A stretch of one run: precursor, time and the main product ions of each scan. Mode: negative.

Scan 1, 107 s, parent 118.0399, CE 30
{"peaks": [[118.0400, 1000], [100.9248, 529], [91.0290, 487], [105.0007, 77]]}

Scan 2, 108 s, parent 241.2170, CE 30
{"peaks": [[241.2173, 1000], [115.9193, 13], [129.0333, 9], [158.9746, 8], [94.9239, 7], [129.8397, 7]]}

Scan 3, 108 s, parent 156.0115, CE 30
{"peaks": [[156.0116, 1000], [92.0493, 366], [129.0449, 18], [78.9722, 14]]}

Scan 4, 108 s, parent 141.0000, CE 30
{"peaks": [[114.0096, 1000], [95.0860, 692], [83.0565, 632]]}

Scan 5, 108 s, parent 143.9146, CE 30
{"peaks": [[99.9245, 1000], [143.9145, 85], [134.0398, 41]]}

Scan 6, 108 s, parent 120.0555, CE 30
{"peaks": [[120.0556, 1000], [108.4000, 62]]}

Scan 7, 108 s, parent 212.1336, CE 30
{"peaks": [[148.1122, 1000], [146.0965, 408], [92.0494, 332], [141.0005, 299], [156.0114, 206], [136.0427, 195]]}

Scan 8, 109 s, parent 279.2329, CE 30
{"peaks": [[279.2330, 1000], [196.8677, 6]]}

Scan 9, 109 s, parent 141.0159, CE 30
{"peaks": [[141.0196, 1000], [94.9429, 295], [114.0097, 247], [107.9990, 232]]}

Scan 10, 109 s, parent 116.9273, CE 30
{"peaks": [[116.9272, 1000], [99.9245, 219], [90.0084, 9]]}

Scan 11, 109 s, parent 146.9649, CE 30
{"peaks": [[125.0630, 1000], [79.5029, 917], [70.1558, 899]]}

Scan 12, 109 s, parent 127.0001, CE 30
{"peaks": [[116.3768, 1000], [94.5122, 985], [108.9717, 969]]}

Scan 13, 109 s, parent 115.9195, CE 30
{"peaks": [[115.9197, 1000], [89.0134, 470], [99.9246, 146]]}

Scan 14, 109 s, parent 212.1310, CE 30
{"peaks": [[148.1122, 1000], [146.0966, 466], [92.0493, 289], [141.0006, 286], [136.0426, 207], [156.0113, 193]]}

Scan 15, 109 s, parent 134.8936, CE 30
{"peaks": [[134.8936, 1000], [99.9247, 13]]}

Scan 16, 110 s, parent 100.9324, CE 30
{"peaks": [[100.9323, 1000], [99.9246, 797], [100.9667, 13]]}

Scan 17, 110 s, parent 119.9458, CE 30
{"peaks": [[83.4405, 1000], [85.6885, 946]]}

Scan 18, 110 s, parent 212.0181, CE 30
{"peaks": [[148.1122, 1000], [146.0966, 460], [141.0005, 310], [92.0494, 296], [156.0114, 208], [136.0426, 207]]}

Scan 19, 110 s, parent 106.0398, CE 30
{"peaks": [[106.0399, 1000], [103.3547, 26]]}

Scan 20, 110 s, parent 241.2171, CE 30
{"peaks": [[241.2172, 1000], [115.9195, 17], [100.9328, 10], [158.9749, 9], [119.9529, 9]]}

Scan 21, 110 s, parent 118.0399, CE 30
{"peaks": [[118.0401, 1000], [100.9249, 665], [91.0292, 578], [106.8662, 128]]}

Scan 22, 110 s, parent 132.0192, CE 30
{"peaks": [[77.0131, 1000], [91.0288, 239], [76.9942, 194]]}

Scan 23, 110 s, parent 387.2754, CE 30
{"peaks": [[222.9367, 1000], [116.9714, 421], [220.7733, 342], [141.0155, 303], [262.9312, 203], [93.8711, 158]]}

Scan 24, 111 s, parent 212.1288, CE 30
{"peaks": [[148.1122, 1000], [146.0963, 458], [141.0004, 293], [92.0493, 281], [136.0426, 211], [156.0116, 201]]}

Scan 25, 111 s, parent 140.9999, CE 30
{"peaks": [[80.5989, 1000], [77.9025, 974]]}

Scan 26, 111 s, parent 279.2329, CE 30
{"peaks": [[279.2329, 1000], [261.2228, 5]]}

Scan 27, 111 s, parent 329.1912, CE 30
{"peaks": [[329.1912, 1000], [314.1673, 61], [246.9813, 39], [141.0161, 35], [313.1603, 31], [246.8973, 27], [204.9700, 19], [217.8876, 18], [188.9393, 9]]}

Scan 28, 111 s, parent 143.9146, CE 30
{"peaks": [[99.9246, 1000], [143.9147, 79]]}

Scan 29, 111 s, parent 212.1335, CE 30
{"peaks": [[148.1122, 1000], [146.0965, 482], [141.0004, 322], [92.0493, 296], [136.0428, 215], [156.0116, 203], [134.0269, 58]]}

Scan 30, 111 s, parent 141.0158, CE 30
{"peaks": [[141.0190, 1000], [85.3318, 547], [114.0079, 525], [122.6710, 518], [118.2984, 424]]}

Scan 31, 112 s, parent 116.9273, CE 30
{"peaks": [[116.9272, 1000], [99.9246, 227], [90.0085, 9]]}

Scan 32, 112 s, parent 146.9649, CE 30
{"peaks": [[95.8996, 1000], [83.6689, 987], [128.7720, 851]]}

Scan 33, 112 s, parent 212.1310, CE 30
{"peaks": [[148.1121, 1000], [146.0965, 464], [141.0005, 296], [92.0494, 285], [136.0428, 189], [156.0118, 189], [212.1345, 78], [134.0270, 58]]}

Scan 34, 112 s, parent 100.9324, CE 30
{"peaks": [[100.9323, 1000], [93.6550, 11]]}

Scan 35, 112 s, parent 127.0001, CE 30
{"peaks": [[96.6835, 1000], [92.0892, 933], [121.1866, 910], [113.6476, 904]]}

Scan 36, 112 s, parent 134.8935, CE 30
{"peaks": [[134.8936, 1000], [99.9247, 18], [88.0565, 13], [87.0128, 12]]}

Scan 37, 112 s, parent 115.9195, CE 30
{"peaks": [[115.9194, 1000], [89.0135, 617], [99.9245, 199]]}

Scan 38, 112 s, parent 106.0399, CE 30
{"peaks": [[106.0398, 1000], [92.1061, 27]]}

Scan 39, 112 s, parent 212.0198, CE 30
{"peaks": [[148.1121, 1000], [146.0965, 450], [141.0004, 315], [92.0493, 266], [136.0427, 218], [156.0116, 191]]}

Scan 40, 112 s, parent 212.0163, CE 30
{"peaks": [[148.1122, 1000], [146.0965, 480], [92.0494, 316], [141.0005, 305], [136.0427, 235], [156.0117, 223], [212.0138, 70], [134.0270, 69]]}

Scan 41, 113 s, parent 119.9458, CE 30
{"peaks": [[79.9493, 1000]]}

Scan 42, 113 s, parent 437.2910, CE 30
{"peaks": [[213.7461, 1000], [213.7214, 438], [302.5551, 203], [272.3533, 203], [94.0181, 188], [191.8594, 184]]}

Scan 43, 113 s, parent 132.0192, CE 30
{"peaks": [[77.0132, 1000], [91.0292, 325], [87.9474, 224]]}

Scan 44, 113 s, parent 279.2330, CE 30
{"peaks": [[279.2329, 1000], [279.1595, 12]]}

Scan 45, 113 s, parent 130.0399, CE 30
{"peaks": [[130.0404, 1000], [89.0133, 405], [97.3220, 110]]}

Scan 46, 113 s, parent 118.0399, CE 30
{"peaks": [[118.0401, 1000], [100.9248, 541], [91.0290, 443]]}

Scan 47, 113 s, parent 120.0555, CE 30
{"peaks": [[120.0554, 1000], [104.5314, 65], [74.3561, 65], [94.6080, 63], [87.3059, 61], [116.3149, 60], [104.2986, 59], [76.8251, 55]]}

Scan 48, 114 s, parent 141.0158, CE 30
{"peaks": [[141.0197, 1000], [87.1768, 234], [70.2899, 211]]}

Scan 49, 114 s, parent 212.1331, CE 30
{"peaks": [[148.1122, 1000], [146.0966, 464], [141.0004, 320], [92.0494, 314], [156.0114, 224], [136.0428, 201], [134.0272, 59]]}

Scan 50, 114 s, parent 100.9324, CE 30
{"peaks": [[100.9323, 1000], [99.9246, 747], [100.9663, 18]]}

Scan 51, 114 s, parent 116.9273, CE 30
{"peaks": [[116.9272, 1000], [99.9246, 217], [90.0084, 16]]}

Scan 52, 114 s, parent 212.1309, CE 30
{"peaks": [[148.1122, 1000], [146.0964, 471], [141.0005, 331], [92.0493, 310], [136.0426, 243], [156.0114, 241]]}

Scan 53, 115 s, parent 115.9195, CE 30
{"peaks": [[115.9195, 1000], [89.0131, 423], [99.9249, 133]]}

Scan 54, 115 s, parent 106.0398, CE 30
{"peaks": [[106.0399, 1000], [73.4542, 28], [78.2268, 25]]}

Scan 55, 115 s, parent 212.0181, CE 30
{"peaks": [[148.1122, 1000], [146.0965, 481], [141.0005, 308], [92.0494, 287], [156.0115, 213], [136.0426, 207]]}

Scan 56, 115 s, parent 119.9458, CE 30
{"peaks": [[79.7064, 1000], [81.7224, 994], [85.1443, 952]]}

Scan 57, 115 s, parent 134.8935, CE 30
{"peaks": [[134.8936, 1000], [99.9245, 22], [116.4230, 14], [85.1669, 12], [84.2818, 12]]}

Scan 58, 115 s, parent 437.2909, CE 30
{"peaks": [[283.2641, 1000], [89.0230, 377], [365.2671, 273], [355.2841, 118], [437.2886, 116], [304.2415, 66], [86.9657, 57]]}

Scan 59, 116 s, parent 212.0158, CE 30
{"peaks": [[148.1122, 1000], [146.0965, 455], [92.0493, 292], [141.0005, 271], [156.0115, 222], [136.0426, 192]]}

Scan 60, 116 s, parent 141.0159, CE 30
{"peaks": [[141.0194, 1000], [124.6271, 290], [111.5760, 277], [78.5785, 270]]}

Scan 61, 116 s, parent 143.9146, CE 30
{"peaks": [[99.9246, 1000], [143.9145, 72]]}

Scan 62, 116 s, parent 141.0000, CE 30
{"peaks": [[114.0090, 1000], [73.9801, 926], [72.0083, 881]]}

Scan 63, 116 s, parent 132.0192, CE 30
{"peaks": [[77.0131, 1000], [91.0289, 866]]}

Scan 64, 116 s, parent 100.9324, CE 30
{"peaks": [[100.9324, 1000], [99.9246, 800], [100.9666, 14]]}

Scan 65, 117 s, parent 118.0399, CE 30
{"peaks": [[118.0397, 1000], [100.9248, 518], [91.0288, 515], [89.8607, 96]]}

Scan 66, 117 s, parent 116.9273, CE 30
{"peaks": [[116.9273, 1000], [99.9246, 227], [90.0084, 9]]}

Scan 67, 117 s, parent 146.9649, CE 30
{"peaks": [[90.5492, 1000], [77.0965, 929], [112.5665, 894], [99.5915, 829], [74.5118, 826]]}

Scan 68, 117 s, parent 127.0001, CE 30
{"peaks": [[119.3161, 1000], [92.6939, 770]]}

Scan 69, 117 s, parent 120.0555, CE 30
{"peaks": [[120.0554, 1000], [104.7862, 62], [89.2630, 59]]}

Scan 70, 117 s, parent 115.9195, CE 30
{"peaks": [[115.9198, 1000], [89.0132, 643], [99.9246, 105]]}

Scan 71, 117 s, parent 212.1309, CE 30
{"peaks": [[148.1122, 1000], [146.0965, 459], [92.0493, 304], [141.0005, 287], [136.0427, 213], [156.0114, 176], [134.0268, 49]]}

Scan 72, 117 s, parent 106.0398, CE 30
{"peaks": [[106.0399, 1000]]}

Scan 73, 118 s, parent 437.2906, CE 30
{"peaks": [[283.2648, 1000], [89.0232, 479], [365.2667, 276], [355.2864, 162], [437.2882, 82], [361.1947, 48], [301.1880, 45], [84.0811, 42]]}

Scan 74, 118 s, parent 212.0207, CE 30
{"peaks": [[148.1122, 1000], [146.0966, 431], [92.0494, 275], [141.0005, 260], [156.0115, 222], [136.0426, 192]]}

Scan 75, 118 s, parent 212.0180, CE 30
{"peaks": [[148.1122, 1000], [146.0965, 480], [141.0005, 291], [92.0493, 274], [136.0426, 202], [156.0117, 200], [134.0266, 53]]}

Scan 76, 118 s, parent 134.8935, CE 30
{"peaks": [[134.8936, 1000], [94.6613, 11], [91.3373, 11], [100.6856, 11]]}

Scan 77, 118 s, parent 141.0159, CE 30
{"peaks": [[141.0195, 1000], [114.0093, 636], [74.9976, 490], [85.2201, 426]]}

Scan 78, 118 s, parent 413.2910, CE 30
{"peaks": [[341.2231, 1000], [283.2632, 223], [220.7674, 141], [72.0422, 91], [228.0588, 88]]}

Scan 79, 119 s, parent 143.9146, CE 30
{"peaks": [[99.9245, 1000], [143.9145, 72]]}

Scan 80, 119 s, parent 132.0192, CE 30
{"peaks": [[77.0133, 1000], [91.0290, 962], [112.9077, 466]]}

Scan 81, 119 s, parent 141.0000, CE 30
{"peaks": [[77.5970, 1000], [104.5317, 866]]}

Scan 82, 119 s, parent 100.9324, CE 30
{"peaks": [[100.9323, 1000], [99.9246, 708], [100.9667, 17]]}

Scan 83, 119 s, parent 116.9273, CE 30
{"peaks": [[116.9272, 1000], [99.9246, 230], [90.0086, 18]]}

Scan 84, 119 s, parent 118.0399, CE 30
{"peaks": [[118.0399, 1000], [100.9245, 580], [91.0291, 359], [95.8854, 95]]}

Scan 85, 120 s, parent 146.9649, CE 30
{"peaks": [[122.2454, 1000], [83.1088, 991], [70.7090, 971], [91.1951, 846], [135.0521, 791], [139.1719, 778]]}

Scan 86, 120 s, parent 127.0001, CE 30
{"peaks": [[117.0486, 1000], [70.9217, 972], [89.8738, 918]]}

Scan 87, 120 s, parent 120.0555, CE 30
{"peaks": [[120.0555, 1000], [71.2107, 63], [71.7141, 59]]}

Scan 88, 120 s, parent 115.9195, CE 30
{"peaks": [[115.9195, 1000], [89.0134, 609], [99.9247, 220]]}

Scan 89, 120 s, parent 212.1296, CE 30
{"peaks": [[148.1122, 1000], [146.0966, 414], [92.0493, 281], [141.0005, 281], [156.0115, 228], [136.0426, 205], [134.0269, 61]]}

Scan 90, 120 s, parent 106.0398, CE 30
{"peaks": [[106.0399, 1000], [90.0087, 32]]}

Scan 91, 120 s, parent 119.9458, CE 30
{"peaks": [[112.9894, 1000], [115.0255, 959], [76.9440, 940]]}

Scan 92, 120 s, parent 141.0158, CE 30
{"peaks": [[141.0192, 1000], [120.8632, 490], [88.3193, 448]]}

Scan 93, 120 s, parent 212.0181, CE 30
{"peaks": [[148.1122, 1000], [146.0965, 397], [141.0005, 241], [92.0493, 238], [136.0426, 193], [156.0114, 183]]}

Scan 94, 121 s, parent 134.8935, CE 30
{"peaks": [[134.8937, 1000], [91.3620, 12], [109.6743, 12], [113.9217, 12]]}

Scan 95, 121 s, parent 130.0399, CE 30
{"peaks": [[130.0400, 1000], [89.0131, 511], [111.8214, 148], [78.2327, 132]]}

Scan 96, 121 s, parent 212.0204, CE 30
{"peaks": [[148.1122, 1000], [146.0966, 467], [141.0005, 303], [92.0493, 270], [136.0428, 203], [156.0115, 201], [134.0269, 51]]}

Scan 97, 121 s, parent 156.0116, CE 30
{"peaks": [[156.0115, 1000], [92.0494, 397], [129.0450, 53], [78.9723, 14]]}

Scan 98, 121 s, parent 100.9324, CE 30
{"peaks": [[100.9323, 1000], [82.0662, 10]]}

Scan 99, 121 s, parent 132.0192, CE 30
{"peaks": [[77.0131, 1000], [91.0290, 438], [96.9391, 305]]}

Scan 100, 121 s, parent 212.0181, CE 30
{"peaks": [[148.1122, 1000], [146.0965, 507], [141.0006, 326], [92.0494, 309], [136.0427, 221], [156.0114, 193]]}

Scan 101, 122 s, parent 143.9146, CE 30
{"peaks": [[99.9246, 1000], [143.9149, 68], [130.8824, 40]]}

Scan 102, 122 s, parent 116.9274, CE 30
{"peaks": [[116.9273, 1000], [99.9247, 226], [90.0089, 13]]}

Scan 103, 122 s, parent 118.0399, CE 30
{"peaks": [[118.0402, 1000], [100.9250, 582], [91.0290, 448]]}

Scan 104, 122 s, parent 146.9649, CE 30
{"peaks": [[91.7130, 1000], [132.5581, 977], [97.8912, 972], [78.4820, 963]]}

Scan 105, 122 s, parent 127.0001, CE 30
{"peaks": [[77.5420, 1000], [123.9694, 877]]}

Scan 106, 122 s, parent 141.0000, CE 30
{"peaks": [[114.0086, 1000], [108.9352, 761]]}

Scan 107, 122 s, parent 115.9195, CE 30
{"peaks": [[115.9193, 1000], [89.0132, 718], [88.9194, 111], [99.9252, 89], [88.0811, 82]]}

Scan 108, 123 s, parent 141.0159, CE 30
{"peaks": [[141.0196, 1000], [114.0091, 832], [95.4153, 520], [103.5690, 514]]}

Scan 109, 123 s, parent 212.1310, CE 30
{"peaks": [[148.1122, 1000], [146.0966, 475], [141.0004, 322], [92.0494, 305], [136.0427, 220], [156.0115, 208]]}

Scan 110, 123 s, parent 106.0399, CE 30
{"peaks": [[106.0399, 1000], [79.0289, 39], [83.0478, 27], [70.0229, 25]]}

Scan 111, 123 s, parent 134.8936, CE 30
{"peaks": [[134.8936, 1000], [100.8968, 11], [75.0075, 10], [79.9654, 10]]}

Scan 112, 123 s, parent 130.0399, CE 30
{"peaks": [[130.0396, 1000], [89.0132, 204], [99.6547, 142], [106.6952, 140], [88.8215, 126]]}

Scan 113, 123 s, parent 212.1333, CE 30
{"peaks": [[148.1122, 1000], [146.0966, 455], [141.0004, 318], [92.0494, 264], [136.0427, 225], [156.0116, 207]]}

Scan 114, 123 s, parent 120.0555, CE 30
{"peaks": [[120.0555, 1000], [116.8123, 51], [118.3139, 48]]}

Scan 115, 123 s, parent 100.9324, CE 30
{"peaks": [[100.9324, 1000], [97.6473, 12]]}

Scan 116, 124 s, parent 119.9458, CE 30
{"peaks": [[114.9687, 1000], [74.0916, 854], [92.1140, 847]]}

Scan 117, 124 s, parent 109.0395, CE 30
{"peaks": [[109.0396, 1000], [82.0287, 247], [98.3497, 134], [107.3070, 128]]}

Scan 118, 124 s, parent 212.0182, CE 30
{"peaks": [[148.1122, 1000], [146.0965, 441], [141.0005, 296], [92.0493, 281], [136.0426, 209], [156.0115, 207]]}

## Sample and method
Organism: Homo sapiens
Acquired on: Thermo Q Exactive HF hybrid Orbitrap
Sample: method: reversed phase C18, negative mode; mass range: lowmz; genotype: HADHA mutant; time: 12 days; treatment: fatty acid supplementation; material: iPSC-derived cardiomyocytes
Title: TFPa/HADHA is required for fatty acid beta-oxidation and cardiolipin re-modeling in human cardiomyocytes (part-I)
